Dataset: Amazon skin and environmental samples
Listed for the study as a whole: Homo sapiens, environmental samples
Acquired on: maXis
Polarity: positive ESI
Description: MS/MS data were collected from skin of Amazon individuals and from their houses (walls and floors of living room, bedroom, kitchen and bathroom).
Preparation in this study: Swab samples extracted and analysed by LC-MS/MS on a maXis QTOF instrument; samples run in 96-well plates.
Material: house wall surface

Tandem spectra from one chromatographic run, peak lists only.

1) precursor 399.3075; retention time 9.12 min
<peaks>
1. x=119.0816 | h=5
2. x=123.1146 | h=5
3. x=135.1122 | h=6
4. x=151.1486 | h=6
5. x=165.1585 | h=5
6. x=177.1201 | h=4
7. x=199.0700 | h=5
8. x=201.1151 | h=5
9. x=218.0785 | h=6
10. x=219.2132 | h=5
11. x=254.0910 | h=4
12. x=257.1487 | h=5
13. x=299.1645 | h=7
14. x=312.2651 | h=6
15. x=329.2464 | h=6
16. x=353.1946 | h=7
17. x=360.1443 | h=5
18. x=389.7061 | h=5
19. x=397.3481 | h=7
20. x=397.3841 | h=10
21. x=397.4668 | h=6
22. x=399.3072 | h=100
</peaks>

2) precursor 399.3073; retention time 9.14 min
<peaks>
1. x=95.0961 | h=7
2. x=109.1034 | h=5
3. x=123.1135 | h=6
4. x=126.1117 | h=4
5. x=127.0466 | h=5
6. x=127.9670 | h=4
7. x=134.0997 | h=5
8. x=175.1520 | h=6
9. x=177.9971 | h=4
10. x=187.1484 | h=4
11. x=201.0503 | h=4
12. x=203.1615 | h=4
13. x=211.1443 | h=5
14. x=213.1859 | h=5
15. x=243.2012 | h=6
16. x=258.1475 | h=5
17. x=271.2068 | h=4
18. x=299.1681 | h=4
19. x=300.1721 | h=15
20. x=346.2166 | h=4
21. x=397.3809 | h=12
22. x=399.3077 | h=100
</peaks>

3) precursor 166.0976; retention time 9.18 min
<peaks>
1. x=107.0592 | h=11
2. x=109.0723 | h=6
3. x=123.0761 | h=10
4. x=124.0877 | h=23
5. x=125.0733 | h=14
6. x=125.0859 | h=12
7. x=148.0827 | h=12
8. x=149.0807 | h=2
9. x=151.0485 | h=12
10. x=166.0995 | h=100
</peaks>

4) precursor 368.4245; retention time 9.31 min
<peaks>
1. x=87.0426 | h=4
2. x=97.0937 | h=4
3. x=111.1208 | h=9
4. x=135.1193 | h=4
5. x=161.1364 | h=4
6. x=177.1634 | h=5
7. x=197.1429 | h=4
8. x=213.1395 | h=4
9. x=213.2092 | h=4
10. x=214.1711 | h=4
11. x=226.2180 | h=4
12. x=249.0586 | h=4
13. x=251.1210 | h=4
14. x=312.3250 | h=4
15. x=327.1550 | h=4
16. x=331.3431 | h=4
17. x=350.3429 | h=4
18. x=351.2776 | h=4
19. x=366.1645 | h=5
20. x=366.3091 | h=4
21. x=366.3738 | h=10
22. x=368.4255 | h=100
</peaks>

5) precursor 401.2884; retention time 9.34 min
<peaks>
1. x=95.0883 | h=6
2. x=99.0802 | h=8
3. x=125.0844 | h=6
4. x=143.0191 | h=4
5. x=165.1686 | h=8
6. x=205.0301 | h=5
7. x=275.2781 | h=4
8. x=299.1621 | h=6
9. x=331.1435 | h=5
10. x=333.2996 | h=4
11. x=354.3123 | h=5
12. x=355.2972 | h=6
13. x=356.1521 | h=5
14. x=357.2409 | h=5
15. x=382.3469 | h=4
16. x=386.8617 | h=4
17. x=399.1737 | h=4
18. x=399.2565 | h=4
19. x=399.3067 | h=100
20. x=399.3492 | h=11
21. x=399.3803 | h=3
22. x=401.2881 | h=57
</peaks>

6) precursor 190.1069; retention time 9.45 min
<peaks>
1. x=87.0442 | h=23
2. x=109.1055 | h=20
3. x=111.0955 | h=7
4. x=117.0639 | h=3
5. x=130.0893 | h=20
6. x=131.0893 | h=16
7. x=137.1301 | h=12
8. x=147.0968 | h=21
9. x=149.0733 | h=19
10. x=150.0945 | h=13
11. x=164.1304 | h=18
12. x=167.9654 | h=24
13. x=172.0871 | h=14
14. x=187.1293 | h=9
15. x=190.1049 | h=100
</peaks>

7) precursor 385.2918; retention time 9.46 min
<peaks>
1. x=80.9523 | h=8
2. x=139.9851 | h=7
3. x=167.0314 | h=8
4. x=189.0132 | h=6
5. x=217.0808 | h=8
6. x=226.9570 | h=4
7. x=240.0890 | h=6
8. x=251.1208 | h=8
9. x=267.1166 | h=4
10. x=272.1405 | h=5
11. x=318.1487 | h=6
12. x=327.1187 | h=4
13. x=342.2072 | h=11
14. x=343.2229 | h=3
15. x=353.2207 | h=5
16. x=383.1933 | h=5
17. x=383.2262 | h=4
18. x=383.2746 | h=7
19. x=383.3171 | h=5
20. x=383.3326 | h=7
21. x=383.4519 | h=6
22. x=385.2927 | h=100
</peaks>

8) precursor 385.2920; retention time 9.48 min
<peaks>
1. x=103.0373 | h=7
2. x=133.1001 | h=6
3. x=172.0924 | h=8
4. x=192.0952 | h=7
5. x=217.0845 | h=8
6. x=218.0669 | h=5
7. x=219.0986 | h=6
8. x=265.1353 | h=7
9. x=288.1511 | h=7
10. x=313.2497 | h=7
11. x=319.1817 | h=8
12. x=325.3021 | h=6
13. x=338.3406 | h=12
14. x=345.2224 | h=7
15. x=346.0207 | h=7
16. x=349.2083 | h=6
17. x=367.3408 | h=7
18. x=374.2698 | h=6
19. x=379.1897 | h=7
20. x=383.2749 | h=6
21. x=383.3156 | h=7
22. x=385.2924 | h=100
</peaks>

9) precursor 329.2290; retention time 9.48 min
<peaks>
1. x=167.0367 | h=48
2. x=179.1422 | h=32
3. x=195.1465 | h=100
4. x=213.1134 | h=57
5. x=235.1706 | h=70
6. x=241.1192 | h=67
7. x=262.1011 | h=54
8. x=268.1446 | h=17
9. x=269.1547 | h=51
10. x=273.1748 | h=46
11. x=283.1581 | h=45
12. x=284.0821 | h=58
13. x=285.8239 | h=80
14. x=289.1576 | h=58
15. x=296.2012 | h=72
16. x=299.7255 | h=19
17. x=311.2262 | h=75
18. x=327.2118 | h=67
19. x=327.2664 | h=49
</peaks>

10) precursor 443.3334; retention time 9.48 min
<peaks>
1. x=133.0910 | h=8
2. x=135.1192 | h=9
3. x=175.0573 | h=7
4. x=177.0436 | h=10
5. x=178.0874 | h=8
6. x=202.1004 | h=6
7. x=209.0840 | h=8
8. x=209.1558 | h=8
9. x=220.0059 | h=9
10. x=235.0974 | h=7
11. x=265.1450 | h=8
12. x=273.1551 | h=11
13. x=315.0855 | h=7
14. x=315.1526 | h=7
15. x=398.2018 | h=6
16. x=407.3503 | h=8
17. x=411.2638 | h=8
18. x=424.3114 | h=6
19. x=440.3702 | h=7
20. x=441.3273 | h=10
21. x=441.3607 | h=8
22. x=443.3315 | h=100
</peaks>

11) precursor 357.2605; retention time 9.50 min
<peaks>
1. x=90.9736 | h=3
2. x=104.0488 | h=4
3. x=111.0830 | h=4
4. x=135.1146 | h=3
5. x=153.0217 | h=5
6. x=169.0985 | h=4
7. x=171.0976 | h=4
8. x=174.0985 | h=3
9. x=216.0225 | h=3
10. x=219.0721 | h=5
11. x=240.0861 | h=3
12. x=261.0143 | h=3
13. x=274.0857 | h=4
14. x=316.2794 | h=3
15. x=317.1462 | h=3
16. x=323.2685 | h=3
17. x=328.1372 | h=3
18. x=351.9629 | h=3
19. x=355.1906 | h=4
20. x=355.2830 | h=26
21. x=355.3389 | h=3
22. x=357.2608 | h=100
</peaks>

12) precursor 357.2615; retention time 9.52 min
<peaks>
1. x=124.0439 | h=3
2. x=162.0157 | h=2
3. x=178.0925 | h=2
4. x=185.0600 | h=2
5. x=200.1266 | h=2
6. x=223.0861 | h=2
7. x=286.9709 | h=2
8. x=295.1754 | h=2
9. x=311.1032 | h=2
10. x=315.1241 | h=2
11. x=315.1805 | h=2
12. x=321.2162 | h=2
13. x=323.1754 | h=2
14. x=327.2733 | h=3
15. x=335.7141 | h=2
16. x=352.4103 | h=2
17. x=353.3103 | h=2
18. x=354.7617 | h=2
19. x=355.1812 | h=2
20. x=355.2798 | h=20
21. x=355.3935 | h=2
22. x=357.2603 | h=100
</peaks>

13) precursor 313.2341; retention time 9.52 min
<peaks>
1. x=90.9716 | h=3
2. x=112.0826 | h=4
3. x=139.0622 | h=5
4. x=141.0573 | h=4
5. x=145.0951 | h=2
6. x=161.0933 | h=3
7. x=171.1208 | h=3
8. x=172.0975 | h=4
9. x=177.1043 | h=3
10. x=190.1410 | h=5
11. x=196.1112 | h=2
12. x=230.1427 | h=5
13. x=252.1141 | h=2
14. x=268.2908 | h=4
15. x=274.0592 | h=3
16. x=277.1814 | h=3
17. x=296.1633 | h=3
18. x=296.1941 | h=2
19. x=296.2968 | h=4
20. x=311.1480 | h=8
21. x=311.2137 | h=2
22. x=313.2349 | h=100
</peaks>

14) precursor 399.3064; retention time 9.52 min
<peaks>
1. x=101.0920 | h=3
2. x=121.1055 | h=4
3. x=133.0794 | h=4
4. x=134.1134 | h=2
5. x=135.1122 | h=3
6. x=149.0975 | h=3
7. x=149.1412 | h=3
8. x=164.0005 | h=4
9. x=173.1109 | h=3
10. x=190.1382 | h=4
11. x=227.0618 | h=4
12. x=238.1216 | h=3
13. x=254.1099 | h=2
14. x=256.1040 | h=2
15. x=267.0451 | h=2
16. x=273.1450 | h=2
17. x=295.2608 | h=2
18. x=361.3033 | h=3
19. x=397.2860 | h=10
20. x=397.3766 | h=3
21. x=397.6819 | h=2
22. x=399.3076 | h=100
</peaks>

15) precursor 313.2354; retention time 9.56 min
<peaks>
1. x=82.9483 | h=6
2. x=87.0426 | h=2
3. x=113.0911 | h=2
4. x=172.0899 | h=3
5. x=174.0908 | h=4
6. x=193.1553 | h=3
7. x=197.1206 | h=3
8. x=227.1640 | h=3
9. x=232.1349 | h=2
10. x=252.0798 | h=4
11. x=253.1415 | h=1
12. x=267.1463 | h=4
13. x=279.1847 | h=2
14. x=283.6971 | h=4
15. x=284.1393 | h=3
16. x=293.2322 | h=4
17. x=311.1762 | h=4
18. x=311.2686 | h=3
19. x=313.2357 | h=100
</peaks>

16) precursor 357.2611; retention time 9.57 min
<peaks>
1. x=89.0648 | h=3
2. x=121.0992 | h=2
3. x=126.1118 | h=3
4. x=182.0410 | h=2
5. x=190.0536 | h=3
6. x=191.0663 | h=2
7. x=198.1044 | h=3
8. x=212.2003 | h=2
9. x=244.1076 | h=3
10. x=288.9415 | h=2
11. x=312.9650 | h=2
12. x=315.0293 | h=2
13. x=319.1855 | h=2
14. x=339.1877 | h=2
15. x=339.2463 | h=3
16. x=341.2155 | h=3
17. x=354.1148 | h=1
18. x=354.8559 | h=1
19. x=355.2839 | h=28
20. x=355.4196 | h=2
21. x=355.7590 | h=1
22. x=357.2613 | h=100
</peaks>

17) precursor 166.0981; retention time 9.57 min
<peaks>
1. x=107.0595 | h=18
2. x=108.0595 | h=12
3. x=109.0787 | h=22
4. x=121.0335 | h=10
5. x=123.0916 | h=2
6. x=124.0849 | h=100
7. x=124.1149 | h=7
8. x=125.0803 | h=31
9. x=125.0981 | h=14
10. x=126.0806 | h=14
11. x=139.1210 | h=14
12. x=147.0970 | h=15
13. x=150.0826 | h=15
14. x=151.0877 | h=5
15. x=166.0999 | h=96
</peaks>

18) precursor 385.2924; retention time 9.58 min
<peaks>
1. x=80.0517 | h=12
2. x=95.0846 | h=12
3. x=97.0644 | h=15
4. x=107.0862 | h=10
5. x=109.0662 | h=11
6. x=161.0961 | h=11
7. x=201.1295 | h=11
8. x=216.9236 | h=10
9. x=217.0701 | h=10
10. x=227.1311 | h=10
11. x=245.1150 | h=12
12. x=247.2442 | h=11
13. x=249.1403 | h=10
14. x=254.0913 | h=11
15. x=291.2576 | h=10
16. x=343.1314 | h=12
17. x=371.3222 | h=11
18. x=383.1879 | h=12
19. x=383.2815 | h=18
20. x=383.3278 | h=52
21. x=383.3903 | h=10
22. x=385.2915 | h=100
</peaks>

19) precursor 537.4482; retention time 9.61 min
<peaks>
1. x=93.0657 | h=7
2. x=144.0816 | h=6
3. x=153.0955 | h=7
4. x=195.0909 | h=6
5. x=240.1662 | h=5
6. x=270.2371 | h=7
7. x=298.3506 | h=6
8. x=311.2181 | h=32
9. x=311.2858 | h=5
10. x=312.2203 | h=6
11. x=333.1730 | h=6
12. x=337.8121 | h=7
13. x=343.2159 | h=6
14. x=350.9790 | h=5
15. x=373.7085 | h=6
16. x=449.2169 | h=6
17. x=500.4867 | h=5
18. x=523.4399 | h=6
19. x=535.3745 | h=6
20. x=535.4290 | h=11
21. x=535.4982 | h=8
22. x=537.4490 | h=100
</peaks>

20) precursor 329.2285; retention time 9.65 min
<peaks>
1. x=129.0737 | h=16
2. x=177.0489 | h=5
3. x=189.0107 | h=18
4. x=201.1265 | h=12
5. x=275.1895 | h=9
6. x=291.1421 | h=13
7. x=294.1757 | h=14
8. x=295.1877 | h=14
9. x=327.2017 | h=10
10. x=327.2541 | h=15
11. x=327.3923 | h=9
12. x=329.2283 | h=100
</peaks>

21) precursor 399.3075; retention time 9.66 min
<peaks>
1. x=172.1028 | h=3
2. x=191.0111 | h=3
3. x=204.1404 | h=3
4. x=206.0822 | h=4
5. x=221.2520 | h=3
6. x=243.0555 | h=2
7. x=254.0974 | h=2
8. x=281.0511 | h=2
9. x=299.1604 | h=3
10. x=300.1283 | h=2
11. x=303.2083 | h=3
12. x=316.2087 | h=3
13. x=317.1073 | h=2
14. x=329.0562 | h=3
15. x=343.1716 | h=2
16. x=359.2282 | h=4
17. x=360.1972 | h=3
18. x=385.7095 | h=3
19. x=397.1491 | h=2
20. x=397.2026 | h=6
21. x=397.3409 | h=3
22. x=399.3083 | h=100
</peaks>

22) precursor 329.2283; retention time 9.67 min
<peaks>
1. x=135.0037 | h=18
2. x=162.9940 | h=11
3. x=165.0947 | h=15
4. x=187.0995 | h=16
5. x=191.0798 | h=15
6. x=192.0732 | h=15
7. x=193.0802 | h=13
8. x=203.0341 | h=21
9. x=205.0759 | h=16
10. x=209.1213 | h=11
11. x=213.0118 | h=11
12. x=217.0406 | h=15
13. x=237.2605 | h=16
14. x=253.1444 | h=14
15. x=265.8803 | h=12
16. x=294.2030 | h=13
17. x=311.2227 | h=12
18. x=326.9463 | h=12
19. x=327.1800 | h=18
20. x=327.2162 | h=14
21. x=327.2556 | h=17
22. x=329.2277 | h=100
</peaks>

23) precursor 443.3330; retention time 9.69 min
<peaks>
1. x=147.0678 | h=7
2. x=148.0628 | h=8
3. x=191.1842 | h=10
4. x=194.0841 | h=7
5. x=202.1115 | h=9
6. x=203.1161 | h=11
7. x=217.0815 | h=10
8. x=226.9959 | h=9
9. x=254.0973 | h=8
10. x=262.1202 | h=10
11. x=267.1524 | h=9
12. x=286.2170 | h=7
13. x=361.2882 | h=9
14. x=382.1722 | h=9
15. x=387.3275 | h=6
16. x=420.2381 | h=6
17. x=423.4148 | h=6
18. x=424.3316 | h=14
19. x=427.3593 | h=7
20. x=441.3311 | h=11
21. x=441.5263 | h=8
22. x=443.3329 | h=100
</peaks>

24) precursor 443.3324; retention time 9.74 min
<peaks>
1. x=106.9504 | h=7
2. x=109.0640 | h=4
3. x=117.0575 | h=7
4. x=141.0881 | h=7
5. x=167.1009 | h=11
6. x=205.1186 | h=4
7. x=223.1278 | h=6
8. x=226.9511 | h=6
9. x=254.0910 | h=5
10. x=281.1377 | h=5
11. x=305.1465 | h=4
12. x=317.0258 | h=9
13. x=329.0490 | h=7
14. x=397.0956 | h=5
15. x=397.1788 | h=5
16. x=401.2701 | h=6
17. x=425.1922 | h=6
18. x=427.4012 | h=6
19. x=440.5244 | h=5
20. x=441.3109 | h=8
21. x=441.3512 | h=9
22. x=443.3359 | h=100
</peaks>

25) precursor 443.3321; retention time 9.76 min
<peaks>
1. x=89.0551 | h=7
2. x=149.1288 | h=7
3. x=172.1024 | h=6
4. x=192.0754 | h=5
5. x=193.1543 | h=6
6. x=197.9246 | h=5
7. x=217.1953 | h=6
8. x=225.1840 | h=5
9. x=226.9416 | h=6
10. x=254.0999 | h=5
11. x=270.0974 | h=7
12. x=307.1529 | h=5
13. x=367.3360 | h=6
14. x=370.2260 | h=6
15. x=377.1783 | h=5
16. x=399.2527 | h=8
17. x=402.3691 | h=6
18. x=408.2767 | h=5
19. x=425.2533 | h=5
20. x=427.4160 | h=6
21. x=441.1798 | h=8
22. x=443.3336 | h=100
</peaks>

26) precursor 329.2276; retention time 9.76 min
<peaks>
1. x=97.0699 | h=7
2. x=158.9604 | h=9
3. x=165.1096 | h=9
4. x=187.1453 | h=12
5. x=191.0565 | h=8
6. x=219.1480 | h=12
7. x=226.9445 | h=10
8. x=253.1912 | h=9
9. x=263.1249 | h=10
10. x=263.1571 | h=8
11. x=269.1148 | h=8
12. x=269.1409 | h=9
13. x=285.1479 | h=9
14. x=293.2108 | h=7
15. x=294.1783 | h=7
16. x=296.2038 | h=12
17. x=306.0215 | h=8
18. x=311.2219 | h=11
19. x=313.2207 | h=10
20. x=327.1145 | h=16
21. x=327.1935 | h=13
22. x=329.2278 | h=100
</peaks>

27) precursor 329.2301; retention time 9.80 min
<peaks>
1. x=90.9736 | h=23
2. x=157.1339 | h=8
3. x=171.1262 | h=11
4. x=173.0587 | h=13
5. x=190.1658 | h=8
6. x=194.0316 | h=11
7. x=240.8754 | h=9
8. x=242.1792 | h=11
9. x=267.1591 | h=8
10. x=268.1641 | h=8
11. x=269.0862 | h=7
12. x=277.1784 | h=12
13. x=285.1890 | h=8
14. x=292.2727 | h=10
15. x=295.1859 | h=12
16. x=309.2023 | h=10
17. x=310.3115 | h=14
18. x=311.2227 | h=15
19. x=327.1333 | h=8
20. x=327.1981 | h=7
21. x=327.2700 | h=11
22. x=329.2323 | h=100
</peaks>

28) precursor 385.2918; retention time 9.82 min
<peaks>
1. x=80.9487 | h=11
2. x=97.0640 | h=25
3. x=109.0626 | h=15
4. x=122.0766 | h=10
5. x=123.1155 | h=8
6. x=129.0983 | h=8
7. x=131.0619 | h=14
8. x=141.0997 | h=8
9. x=153.0707 | h=12
10. x=159.1160 | h=14
11. x=165.1762 | h=8
12. x=177.1650 | h=9
13. x=178.1268 | h=8
14. x=191.1839 | h=10
15. x=216.9183 | h=8
16. x=227.1814 | h=13
17. x=269.8592 | h=9
18. x=318.1980 | h=8
19. x=349.2003 | h=9
20. x=367.1687 | h=10
21. x=383.3032 | h=10
22. x=385.2923 | h=100
</peaks>

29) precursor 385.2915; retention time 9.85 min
<peaks>
1. x=93.0694 | h=9
2. x=109.0652 | h=6
3. x=112.0805 | h=5
4. x=119.0838 | h=7
5. x=121.0968 | h=9
6. x=123.0804 | h=8
7. x=167.0802 | h=5
8. x=175.1335 | h=8
9. x=178.0448 | h=6
10. x=184.8897 | h=7
11. x=203.0368 | h=6
12. x=257.0912 | h=5
13. x=268.1248 | h=6
14. x=268.2681 | h=5
15. x=279.2274 | h=6
16. x=320.1910 | h=8
17. x=324.1017 | h=6
18. x=333.2345 | h=6
19. x=340.9579 | h=6
20. x=367.3329 | h=5
21. x=383.3080 | h=8
22. x=385.2915 | h=100
</peaks>

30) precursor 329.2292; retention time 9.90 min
<peaks>
1. x=110.0962 | h=11
2. x=125.1001 | h=13
3. x=127.0757 | h=15
4. x=138.0863 | h=10
5. x=151.1070 | h=9
6. x=154.9879 | h=10
7. x=158.9657 | h=11
8. x=182.9592 | h=9
9. x=189.1280 | h=11
10. x=191.0659 | h=15
11. x=192.1447 | h=12
12. x=201.1235 | h=12
13. x=205.0672 | h=9
14. x=223.1722 | h=11
15. x=242.1048 | h=10
16. x=261.1779 | h=11
17. x=267.1556 | h=13
18. x=282.2854 | h=10
19. x=302.1740 | h=10
20. x=327.1769 | h=12
21. x=327.2521 | h=10
22. x=329.2298 | h=100
</peaks>

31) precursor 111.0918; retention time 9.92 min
<peaks>
1. x=102.6644 | h=14
2. x=111.0917 | h=100
</peaks>

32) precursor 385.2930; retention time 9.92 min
<peaks>
1. x=125.1314 | h=6
2. x=157.0069 | h=11
3. x=165.1204 | h=5
4. x=191.0717 | h=11
5. x=203.1844 | h=9
6. x=204.9793 | h=5
7. x=215.0858 | h=9
8. x=247.0454 | h=9
9. x=263.1386 | h=5
10. x=272.9746 | h=9
11. x=277.2812 | h=3
12. x=313.1760 | h=9
13. x=338.9570 | h=6
14. x=383.2820 | h=10
15. x=383.4407 | h=7
16. x=383.7133 | h=3
17. x=385.2919 | h=100
</peaks>

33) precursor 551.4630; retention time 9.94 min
<peaks>
1. x=101.0872 | h=5
2. x=116.0810 | h=5
3. x=123.1136 | h=6
4. x=171.1107 | h=5
5. x=199.1635 | h=6
6. x=227.1371 | h=7
7. x=267.1528 | h=5
8. x=271.2496 | h=7
9. x=287.1827 | h=7
10. x=298.3506 | h=9
11. x=304.2168 | h=5
12. x=307.1516 | h=6
13. x=319.1997 | h=5
14. x=407.2303 | h=5
15. x=437.3511 | h=5
16. x=465.1487 | h=5
17. x=465.2730 | h=6
18. x=506.9076 | h=5
19. x=541.3942 | h=6
20. x=545.6025 | h=5
21. x=549.4460 | h=11
22. x=551.4655 | h=100
</peaks>

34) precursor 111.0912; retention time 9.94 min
<peaks>
1. x=100.0107 | h=8
2. x=111.0914 | h=100
</peaks>

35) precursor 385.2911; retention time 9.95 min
<peaks>
1. x=154.0664 | h=10
2. x=165.0923 | h=14
3. x=181.1275 | h=7
4. x=200.9547 | h=7
5. x=267.1625 | h=8
6. x=283.1717 | h=8
7. x=285.3067 | h=6
8. x=289.1477 | h=15
9. x=300.1458 | h=6
10. x=324.1380 | h=8
11. x=340.1880 | h=8
12. x=345.1820 | h=10
13. x=349.2086 | h=8
14. x=351.2586 | h=7
15. x=382.4294 | h=8
16. x=383.1723 | h=6
17. x=383.2190 | h=8
18. x=383.2718 | h=12
19. x=383.3220 | h=10
20. x=383.3941 | h=8
21. x=383.4404 | h=17
22. x=385.2934 | h=100
</peaks>

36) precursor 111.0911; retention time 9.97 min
<peaks>
1. x=110.0711 | h=43
2. x=111.0537 | h=3
3. x=111.0908 | h=100
4. x=111.1397 | h=1
</peaks>

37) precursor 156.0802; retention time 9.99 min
<peaks>
1. x=93.0656 | h=15
2. x=96.0465 | h=12
3. x=114.9804 | h=9
4. x=115.9631 | h=24
5. x=127.0870 | h=15
6. x=130.9961 | h=9
7. x=132.8685 | h=10
8. x=137.0906 | h=17
9. x=156.0786 | h=100
</peaks>

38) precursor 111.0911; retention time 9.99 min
<peaks>
1. x=78.9968 | h=11
2. x=80.0000 | h=12
3. x=84.9427 | h=11
4. x=87.0063 | h=17
5. x=88.0045 | h=36
6. x=89.0005 | h=39
7. x=90.0091 | h=13
8. x=91.0039 | h=11
9. x=93.0637 | h=9
10. x=97.0080 | h=53
11. x=97.0271 | h=12
12. x=98.0020 | h=31
13. x=98.9610 | h=15
14. x=99.0102 | h=15
15. x=100.0127 | h=100
16. x=100.9582 | h=22
17. x=101.0111 | h=12
18. x=106.0124 | h=16
19. x=107.0130 | h=18
20. x=108.0098 | h=17
21. x=109.0170 | h=34
22. x=111.0900 | h=79
</peaks>

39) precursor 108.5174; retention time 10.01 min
<peaks>
1. x=78.0049 | h=6
2. x=82.9952 | h=16
3. x=86.0058 | h=18
4. x=87.0029 | h=45
5. x=89.9505 | h=20
6. x=95.8633 | h=5
7. x=96.0088 | h=49
8. x=97.0094 | h=16
9. x=97.9515 | h=15
10. x=98.0115 | h=100
11. x=101.8781 | h=7
12. x=104.8472 | h=8
13. x=106.8763 | h=15
</peaks>

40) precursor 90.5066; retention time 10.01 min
<peaks>
1. x=77.9979 | h=14
2. x=78.9974 | h=12
3. x=79.0166 | h=70
4. x=80.9344 | h=9
5. x=82.9916 | h=10
6. x=83.9962 | h=13
7. x=87.0045 | h=31
8. x=88.0037 | h=50
9. x=88.0224 | h=100
10. x=89.0006 | h=20
</peaks>

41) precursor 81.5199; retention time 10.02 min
<peaks>
1. x=75.0089 | h=11
2. x=79.0171 | h=100
3. x=79.0602 | h=2
4. x=79.0779 | h=4
5. x=79.1009 | h=2
</peaks>

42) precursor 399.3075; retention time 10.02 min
<peaks>
1. x=160.9949 | h=8
2. x=161.1311 | h=9
3. x=178.9927 | h=8
4. x=184.9815 | h=8
5. x=204.9106 | h=8
6. x=214.9151 | h=8
7. x=236.8929 | h=9
8. x=250.8970 | h=8
9. x=259.8109 | h=9
10. x=295.2025 | h=11
11. x=295.8655 | h=7
12. x=300.1555 | h=8
13. x=301.2138 | h=8
14. x=313.1683 | h=9
15. x=334.8693 | h=8
16. x=354.1402 | h=13
17. x=358.3578 | h=8
18. x=378.0209 | h=8
19. x=380.2971 | h=10
20. x=380.6655 | h=8
21. x=397.3382 | h=8
22. x=399.3054 | h=100
</peaks>

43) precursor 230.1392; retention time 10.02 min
<peaks>
1. x=101.9704 | h=14
2. x=114.9739 | h=15
3. x=116.9628 | h=13
4. x=117.9733 | h=12
5. x=118.9687 | h=14
6. x=119.9683 | h=13
7. x=133.0977 | h=13
8. x=139.9920 | h=15
9. x=140.0391 | h=15
10. x=141.9583 | h=12
11. x=162.0611 | h=14
12. x=172.0948 | h=22
13. x=189.0486 | h=13
14. x=196.0331 | h=15
15. x=207.1411 | h=17
16. x=209.1341 | h=14
17. x=213.1101 | h=13
18. x=214.1039 | h=16
19. x=216.1508 | h=14
20. x=217.1574 | h=13
21. x=226.0921 | h=15
22. x=230.1389 | h=100
</peaks>
